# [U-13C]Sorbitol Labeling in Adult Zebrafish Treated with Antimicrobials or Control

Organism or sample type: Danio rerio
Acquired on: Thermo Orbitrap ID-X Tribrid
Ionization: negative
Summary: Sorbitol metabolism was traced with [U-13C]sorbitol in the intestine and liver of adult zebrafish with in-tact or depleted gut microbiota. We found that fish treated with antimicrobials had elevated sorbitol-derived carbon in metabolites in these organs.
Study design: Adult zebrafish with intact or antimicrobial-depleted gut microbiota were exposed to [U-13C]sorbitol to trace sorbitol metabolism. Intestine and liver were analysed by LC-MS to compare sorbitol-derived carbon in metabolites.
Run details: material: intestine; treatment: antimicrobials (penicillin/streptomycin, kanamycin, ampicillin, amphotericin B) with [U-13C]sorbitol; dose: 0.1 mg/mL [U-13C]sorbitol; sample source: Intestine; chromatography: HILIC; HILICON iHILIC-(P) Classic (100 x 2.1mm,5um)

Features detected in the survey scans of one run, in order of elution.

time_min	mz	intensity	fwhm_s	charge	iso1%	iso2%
1.38	73.294	7.6e3	6	-	-	-
1.38	290.143	7.3e3	4	-	-	-
1.38	389.163	5.7e3	4	-	-	-
1.38	776.560	5.6e3	4	-	-	-
1.38	716.522	5.0e3	5	-	-	-
1.38	314.106	4.7e3	3	-	-	-
1.38	527.305	4.2e4	5	1	36	-
1.38	396.185	2.0e4	8	-	-	-
1.38	786.529	1.8e4	5	1	48	-
1.38	857.518	1.8e4	5	1	39	-
1.38	193.159	1.4e4	5	-	-	-
1.38	376.216	1.3e4	5	-	-	-
1.38	286.202	8.0e3	7	-	-	-
1.38	169.050	7.6e3	6	-	-	-
1.38	362.200	6.7e3	7	-	-	-
1.38	446.258	6.5e3	4	-	-	-
1.38	249.022	5.5e3	4	-	-	-
1.38	758.498	4.6e3	4	-	-	-
1.38	407.168	3.7e3	3	-	-	-
1.39	426.195	4.3e4	6	1	25	-
1.39	329.152	2.8e4	8	-	-	-
1.39	169.087	2.4e4	7	-	-	-
1.39	466.227	1.1e4	8	-	-	-
1.39	222.158	1.1e4	7	-	-	-
1.39	358.133	7.9e3	5	-	-	-
1.39	207.139	6.9e3	7	-	-	-
1.39	278.143	6.0e3	5	-	-	-
1.39	820.513	5.2e3	4	1	61	-
1.39	117.019	4.6e3	2	-	-	-
1.39	265.156	3.8e3	3	-	-	-
1.40	300.127	3.1e4	5	-	-	-
1.40	301.627	2.1e4	3	2	31	-
1.40	372.185	1.5e4	8	1	32	-
1.40	227.165	1.4e4	6	-	-	-
1.40	855.502	1.2e4	5	1	47	-
1.40	276.127	1.0e4	7	-	-	-
1.40	833.517	1.0e4	7	-	-	-
1.40	483.273	7.8e3	4	-	-	-
1.40	257.212	6.2e3	3	-	-	-
1.40	635.453	6.1e3	4	-	-	-
1.40	291.135	5.3e3	4	-	-	-
1.40	375.204	4.9e3	4	-	-	-
1.40	287.150	4.6e3	3	-	-	-
1.40	88.004	3.6e3	2	-	-	-
1.41	302.143	2.1e4	6	-	-	-
1.41	861.549	1.5e4	6	-	-	-
1.41	350.200	1.2e4	4	-	-	-
1.41	760.513	1.0e4	6	1	42	-
1.41	342.138	9.4e3	7	-	-	-
1.41	299.132	6.9e3	4	-	-	-
1.41	211.170	5.6e3	6	-	-	-
1.41	318.228	5.3e3	4	-	-	-
1.41	221.150	3.9e3	4	-	-	-
1.41	370.169	5.1e4	6	1	23	-
1.41	325.165	1.6e4	8	-	-	-
1.41	442.227	1.6e4	7	1	43	-
1.41	530.323	9.6e3	7	-	-	-
1.41	303.181	7.0e3	6	-	-	-
1.41	302.107	6.6e3	5	-	-	-
1.41	99.020	5.4e3	5	-	-	-
1.41	313.165	5.3e3	3	-	-	-
1.41	259.064	5.2e3	4	-	-	-
1.42	374.229	1.2e4	6	-	-	-
1.42	445.231	8.8e3	3	-	-	-
1.42	344.182	7.5e3	5	-	-	-
1.42	151.043	7.1e3	3	-	-	-
1.42	301.130	6.8e3	5	-	-	-
1.42	285.171	6.3e3	6	-	-	-
1.42	392.174	6.0e3	3	-	-	-
1.42	324.127	5.7e3	4	-	-	-
1.42	315.065	5.6e3	4	-	-	-
1.42	231.160	5.2e3	3	-	-	-
1.42	211.097	3.9e3	3	-	-	-
1.43	348.185	3.8e4	6	-	-	-
1.43	213.149	3.4e4	5	-	-	-
1.43	274.112	2.3e4	5	-	-	-
1.43	119.038	2.2e4	13	-	-	-
1.43	511.273	1.8e4	5	1	43	-
1.43	440.211	1.7e4	7	-	-	-
1.43	197.154	1.4e4	7	-	-	-
1.43	331.176	1.0e4	5	-	-	-
1.43	360.185	1.0e4	5	-	-	-
1.43	142.020	5.8e3	5	-	-	-
1.43	296.159	5.8e3	4	-	-	-
1.43	385.209	5.6e3	4	-	-	-
1.43	557.315	4.4e3	3	-	-	-
1.43	156.001	4.2e3	5	-	-	-
1.43	346.169	3.8e4	5	-	-	-
1.43	298.111	2.2e4	5	1	21	-
1.43	293.188	1.3e4	4	-	-	-
1.43	442.190	1.3e4	4	-	-	-
1.43	368.130	7.7e3	5	-	-	-
1.43	128.035	7.2e3	8	-	-	-
1.43	300.192	6.5e3	3	-	-	-
1.43	407.265	5.6e3	3	-	-	-
1.44	209.154	1.5e4	4	-	-	-
1.44	228.070	1.2e4	5	-	-	-
1.44	180.030	1.1e4	7	-	-	-
1.44	264.127	1.1e4	5	-	-	-
1.44	267.160	8.8e3	4	-	-	-
